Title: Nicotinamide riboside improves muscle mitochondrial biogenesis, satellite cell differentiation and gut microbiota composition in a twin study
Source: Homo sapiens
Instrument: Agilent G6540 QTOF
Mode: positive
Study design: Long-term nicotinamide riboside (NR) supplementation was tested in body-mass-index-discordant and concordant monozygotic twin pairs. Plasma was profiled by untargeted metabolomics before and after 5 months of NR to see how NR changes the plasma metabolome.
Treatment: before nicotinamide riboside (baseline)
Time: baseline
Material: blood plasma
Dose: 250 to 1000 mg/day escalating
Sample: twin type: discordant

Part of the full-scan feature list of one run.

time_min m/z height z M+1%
1.72 560.334 9.8e2 - -
1.72 440.276 7.9e2 - -
1.72 130.097 7.1e2 - -
1.72 173.079 7.1e2 - -
1.72 322.285 6.3e2 - -
1.72 163.041 4.5e2 - -
1.72 239.175 4.4e2 - -
1.73 243.185 1.4e3 - -
1.73 245.150 1.3e3 - -
1.73 154.071 7.1e2 - -
1.73 262.252 5.7e2 - -
1.73 363.306 5.0e2 - -
1.73 155.118 4.1e2 - -
1.74 548.274 1.4e3 - -
1.74 199.129 7.7e2 - -
1.74 406.199 3.9e2 - -
1.75 525.275 7.1e2 - -
1.75 454.375 4.6e2 - -
1.76 524.274 1.2e3 - -
1.76 203.064 6.6e2 - -
1.76 234.222 6.2e2 - -
1.76 309.296 5.1e2 - -
1.76 227.212 4.0e2 - -
1.76 156.114 3.9e2 - -
1.77 534.314 1.1e3 - -
1.77 428.336 8.7e2 - -
1.77 153.138 4.8e2 - -
1.77 703.566 4.4e2 - -
1.77 708.495 4.3e2 - -
1.77 659.517 4.3e2 - -
1.78 129.102 1.3e3 - -
1.78 265.082 6.8e2 - -
1.78 391.283 6.7e2 - -
1.78 133.076 5.1e2 - -
1.78 148.112 5.1e2 - -
1.78 462.265 4.1e2 - -
1.79 562.347 6.2e2 - -
1.79 566.569 4.4e2 - -
1.79 565.571 4.1e2 - -
1.80 482.325 2.1e3 1 39
